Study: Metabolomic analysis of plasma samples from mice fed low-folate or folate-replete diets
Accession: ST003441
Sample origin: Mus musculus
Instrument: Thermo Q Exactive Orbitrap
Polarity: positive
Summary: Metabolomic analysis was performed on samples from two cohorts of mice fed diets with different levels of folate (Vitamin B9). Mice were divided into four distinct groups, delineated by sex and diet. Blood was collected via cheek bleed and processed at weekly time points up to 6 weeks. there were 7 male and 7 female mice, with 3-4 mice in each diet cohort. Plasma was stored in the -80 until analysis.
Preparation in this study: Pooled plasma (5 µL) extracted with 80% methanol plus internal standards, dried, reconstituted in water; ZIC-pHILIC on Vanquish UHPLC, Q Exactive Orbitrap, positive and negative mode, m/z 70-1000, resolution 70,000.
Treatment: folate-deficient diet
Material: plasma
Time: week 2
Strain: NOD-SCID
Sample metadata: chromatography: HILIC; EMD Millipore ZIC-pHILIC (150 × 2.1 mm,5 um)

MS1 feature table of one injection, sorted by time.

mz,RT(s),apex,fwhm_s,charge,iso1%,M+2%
128.118,17,6.0e5,5,-,-,-
113.107,17,1.0e5,7,-,-,-
86.084,17,1.0e5,7,-,-,-
179.129,17,8.8e4,13,-,-,-
119.082,25,1.6e5,6,-,-,-
123.964,26,9.6e4,86,-,-,-
121.966,28,1.7e5,92,-,-,-
121.076,33,7.5e4,57,-,-,-
212.012,42,1.1e5,28,-,-,-
180.124,46,8.2e4,18,-,-,-
101.060,47,8.9e5,16,-,-,-
167.129,48,7.8e4,16,-,-,-
128.118,50,2.7e5,16,-,-,-
119.082,51,1.6e5,10,-,-,-
212.176,62,1.2e5,28,-,-,-
245.114,73,7.8e4,66,-,-,-
212.177,75,1.2e5,19,-,-,-
211.181,75,9.9e4,50,-,-,-
212.011,75,7.2e4,7,-,-,-
167.129,79,8.3e4,22,-,-,-
233.915,82,2.7e5,78,-,-,-
235.913,82,2.4e5,80,-,-,-
111.092,84,3.9e5,6,-,-,-
87.092,84,3.4e5,6,-,-,-
128.118,84,2.8e5,8,-,-,-
119.082,84,9.0e4,23,-,-,-
212.014,87,1.2e5,13,-,-,-
212.085,88,3.1e5,86,-,-,-
212.087,90,3.1e5,78,-,-,-
599.503,91,7.8e5,8,1,40,-
625.518,91,3.6e5,9,-,-,-
576.499,91,3.0e5,9,-,-,-
859.531,91,2.5e5,5,-,-,-
601.519,91,2.5e5,6,-,-,-
135.106,91,1.1e5,14,-,-,-
585.426,92,4.3e5,9,2,73,-
876.558,92,4.1e5,7,-,-,-
153.114,92,3.9e5,12,-,-,-
92.843,92,3.4e5,9,-,-,-
790.536,92,2.8e5,6,-,-,-
